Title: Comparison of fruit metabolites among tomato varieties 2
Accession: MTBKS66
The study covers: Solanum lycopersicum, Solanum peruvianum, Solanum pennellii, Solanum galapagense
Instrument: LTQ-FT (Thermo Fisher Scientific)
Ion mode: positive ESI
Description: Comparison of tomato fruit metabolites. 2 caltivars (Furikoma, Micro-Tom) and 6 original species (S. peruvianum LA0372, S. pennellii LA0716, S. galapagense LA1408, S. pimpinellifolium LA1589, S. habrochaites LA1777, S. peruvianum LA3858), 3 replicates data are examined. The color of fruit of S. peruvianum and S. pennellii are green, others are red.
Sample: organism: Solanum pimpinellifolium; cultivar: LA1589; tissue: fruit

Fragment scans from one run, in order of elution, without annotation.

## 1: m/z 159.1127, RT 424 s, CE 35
107.046 [442]
113.080 [1162]
116.016 [6797]
117.142 [620]
117.968 [308]
131.135 [1544]
136.083 [516]
141.002 [10000]

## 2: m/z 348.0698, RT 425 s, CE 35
119.043 [570]
136.033 [10000]

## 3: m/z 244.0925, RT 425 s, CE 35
112.079 [10000]

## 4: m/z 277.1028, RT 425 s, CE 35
130.123 [1614]
148.011 [10000]
259.017 [351]
260.058 [604]

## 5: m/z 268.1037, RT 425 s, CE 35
136.094 [10000]

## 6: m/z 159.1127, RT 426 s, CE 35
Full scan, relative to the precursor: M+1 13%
94.990 [567]
115.055 [517]
131.157 [2068]
141.132 [10000]

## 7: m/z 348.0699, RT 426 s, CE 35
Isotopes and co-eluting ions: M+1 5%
119.037 [590]
136.093 [10000]

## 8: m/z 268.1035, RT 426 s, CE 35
136.057 [10000]

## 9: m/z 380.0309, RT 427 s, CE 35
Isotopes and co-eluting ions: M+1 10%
311.921 [10000]

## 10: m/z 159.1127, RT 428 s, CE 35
71.034 [422]
81.065 [634]
99.132 [434]
107.089 [303]
113.031 [322]
115.025 [673]
116.125 [8086]
116.974 [729]
117.951 [728]
131.084 [1547]
141.072 [10000]
141.944 [521]

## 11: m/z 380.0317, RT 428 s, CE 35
311.912 [10000]

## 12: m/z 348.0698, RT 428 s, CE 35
119.121 [457]
136.082 [10000]

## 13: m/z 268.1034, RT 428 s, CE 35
136.047 [10000]

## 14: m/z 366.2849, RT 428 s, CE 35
218.873 [316]
237.085 [698]
249.021 [10000]
348.142 [759]
348.951 [339]

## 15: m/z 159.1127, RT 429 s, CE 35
81.050 [543]
113.148 [599]
115.063 [752]
116.076 [6880]
117.157 [809]
131.124 [1753]
141.129 [10000]
150.125 [456]

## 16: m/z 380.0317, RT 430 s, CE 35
311.959 [10000]

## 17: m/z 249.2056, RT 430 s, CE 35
101.031 [672]
115.035 [4053]
117.024 [1116]
173.050 [10000]
175.038 [968]
203.132 [330]
231.031 [1250]

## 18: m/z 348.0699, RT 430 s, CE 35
119.130 [459]
136.090 [10000]

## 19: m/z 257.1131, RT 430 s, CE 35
114.098 [2418]
115.111 [1580]
124.115 [1372]
125.123 [1722]
126.943 [486]
155.167 [5420]
156.181 [10000]
211.165 [867]
213.167 [2170]
229.002 [789]
239.131 [1648]
248.898 [325]

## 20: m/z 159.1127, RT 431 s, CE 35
103.099 [422]
114.118 [562]
115.145 [668]
117.117 [818]
127.171 [818]
131.113 [1256]
141.064 [10000]

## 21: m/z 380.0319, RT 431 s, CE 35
311.939 [10000]

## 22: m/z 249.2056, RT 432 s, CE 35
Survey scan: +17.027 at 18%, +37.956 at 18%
101.007 [645]
115.154 [2737]
173.076 [10000]
175.111 [745]
231.077 [1329]

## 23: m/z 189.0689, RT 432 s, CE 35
126.131 [9634]
143.107 [10000]
146.159 [484]
161.163 [608]
171.129 [3674]
172.213 [466]

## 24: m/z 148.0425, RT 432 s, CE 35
76.111 [795]
102.036 [10000]
120.078 [524]
130.065 [6074]
131.040 [6582]

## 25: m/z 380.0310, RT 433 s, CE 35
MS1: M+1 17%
311.971 [10000]

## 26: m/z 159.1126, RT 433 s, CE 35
99.040 [632]
113.096 [634]
116.061 [6934]
117.021 [692]
127.078 [355]
131.076 [1785]
137.988 [412]
141.052 [10000]

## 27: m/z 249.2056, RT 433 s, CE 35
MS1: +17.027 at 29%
101.037 [575]
115.032 [3252]
117.148 [1312]
173.020 [10000]
175.063 [715]
231.089 [856]

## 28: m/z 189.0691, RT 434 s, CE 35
126.085 [10000]
130.122 [481]
142.982 [7900]
146.139 [316]
161.079 [388]
171.081 [2703]
171.971 [693]
179.843 [533]

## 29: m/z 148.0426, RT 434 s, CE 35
76.104 [563]
102.024 [10000]
120.100 [583]
130.092 [5264]
131.128 [6382]

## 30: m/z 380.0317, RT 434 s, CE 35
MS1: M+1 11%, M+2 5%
311.967 [10000]

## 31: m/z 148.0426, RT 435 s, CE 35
102.045 [10000]
120.032 [512]
130.076 [5645]
131.027 [6577]

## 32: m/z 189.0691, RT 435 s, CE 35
115.060 [331]
117.147 [525]
129.135 [319]
130.070 [743]
143.167 [10000]
145.930 [485]
147.046 [403]
161.174 [770]
165.081 [404]
171.136 [4290]
172.133 [703]
179.961 [386]

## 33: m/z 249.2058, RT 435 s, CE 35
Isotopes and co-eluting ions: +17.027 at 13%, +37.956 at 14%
101.072 [568]
115.039 [2864]
117.052 [1334]
173.122 [10000]
175.141 [645]
231.155 [1344]

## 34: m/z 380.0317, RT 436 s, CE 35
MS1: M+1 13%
311.914 [10000]

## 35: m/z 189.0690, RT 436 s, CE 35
126.059 [10000]
143.121 [8105]
146.057 [308]
161.079 [811]
166.149 [640]
168.106 [536]
171.094 [3992]
172.095 [737]
179.857 [499]

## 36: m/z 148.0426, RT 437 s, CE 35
76.098 [728]
102.010 [10000]
120.089 [592]
130.085 [5503]
131.064 [7036]

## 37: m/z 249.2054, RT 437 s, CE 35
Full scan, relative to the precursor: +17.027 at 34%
101.028 [574]
115.062 [3708]
173.031 [10000]
175.115 [949]
231.004 [1043]

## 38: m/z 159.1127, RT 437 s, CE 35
61.053 [1172]
77.106 [367]
97.052 [361]
111.106 [338]
116.082 [7456]
117.044 [1119]
138.185 [582]
141.090 [10000]
150.180 [1779]

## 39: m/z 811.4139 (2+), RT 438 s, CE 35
666.182 [1189]
680.275 [4126]
680.990 [1688]
722.802 [1368]
728.121 [429]
736.807 [10000]
737.539 [2263]
788.370 [1616]
789.055 [836]
793.192 [488]
794.056 [754]
802.221 [541]
995.423 [301]
1065.509 [351]
1066.490 [752]
1164.556 [687]
1165.534 [1893]
1166.611 [392]
1221.420 [305]
1222.521 [653]

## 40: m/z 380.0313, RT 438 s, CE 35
311.928 [10000]

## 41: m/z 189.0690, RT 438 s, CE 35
118.889 [320]
126.115 [10000]
130.109 [643]
133.145 [857]
143.166 [8608]
146.036 [371]
147.164 [982]
161.018 [624]
168.172 [387]
171.160 [2639]
172.066 [484]

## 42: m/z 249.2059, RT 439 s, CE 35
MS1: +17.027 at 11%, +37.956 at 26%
101.114 [649]
115.061 [2820]
117.048 [1279]
173.016 [10000]
175.000 [712]
231.032 [809]

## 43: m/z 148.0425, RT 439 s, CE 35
102.026 [10000]
120.081 [627]
130.012 [5938]
131.019 [6670]

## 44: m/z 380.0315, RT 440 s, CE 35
311.993 [10000]

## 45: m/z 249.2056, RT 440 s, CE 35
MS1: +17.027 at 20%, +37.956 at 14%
115.085 [3140]
117.158 [1312]
173.087 [10000]
175.117 [598]
231.034 [668]

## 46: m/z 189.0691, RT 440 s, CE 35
126.087 [10000]
130.146 [354]
131.083 [359]
143.092 [8887]
145.158 [595]
147.158 [500]
161.080 [1245]
168.068 [656]
171.006 [4846]
172.136 [392]
180.044 [659]

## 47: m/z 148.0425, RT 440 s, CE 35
102.040 [10000]
120.068 [632]
130.006 [6787]
130.975 [6802]

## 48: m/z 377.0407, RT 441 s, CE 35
307.991 [2986]
308.978 [10000]

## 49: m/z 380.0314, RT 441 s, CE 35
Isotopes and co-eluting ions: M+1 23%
311.945 [10000]

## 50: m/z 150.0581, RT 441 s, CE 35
104.075 [3396]
133.021 [10000]

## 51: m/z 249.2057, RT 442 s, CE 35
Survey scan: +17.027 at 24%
101.097 [609]
115.015 [3308]
117.134 [1054]
172.979 [10000]
174.942 [822]
176.973 [378]
189.088 [391]
193.192 [361]
203.123 [792]
231.075 [1818]
232.241 [343]

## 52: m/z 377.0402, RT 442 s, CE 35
307.996 [3059]
309.073 [10000]

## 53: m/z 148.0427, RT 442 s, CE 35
76.099 [689]
102.025 [10000]
120.081 [504]
130.090 [8047]
131.108 [6284]

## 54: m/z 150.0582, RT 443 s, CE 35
104.068 [3276]
133.024 [10000]

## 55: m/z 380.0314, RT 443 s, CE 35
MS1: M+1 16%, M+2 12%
311.919 [10000]

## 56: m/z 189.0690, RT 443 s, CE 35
143.123 [10000]
147.159 [518]
161.162 [1486]
171.034 [4705]
172.097 [477]

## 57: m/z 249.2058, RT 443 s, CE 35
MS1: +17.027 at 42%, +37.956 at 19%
115.074 [3413]
117.137 [1484]
172.991 [10000]
174.920 [914]
231.119 [1152]

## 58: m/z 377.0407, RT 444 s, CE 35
308.001 [2993]
308.962 [10000]

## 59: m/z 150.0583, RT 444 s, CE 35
104.101 [3530]
133.045 [10000]

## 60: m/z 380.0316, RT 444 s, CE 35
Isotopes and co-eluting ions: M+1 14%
311.932 [10000]

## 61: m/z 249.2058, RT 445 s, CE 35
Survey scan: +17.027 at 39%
101.051 [615]
115.069 [3455]
117.042 [1375]
173.007 [10000]
175.090 [548]
231.052 [745]

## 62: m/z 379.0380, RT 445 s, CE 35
309.967 [3267]
311.037 [10000]

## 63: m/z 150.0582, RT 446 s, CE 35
104.077 [3477]
133.086 [10000]
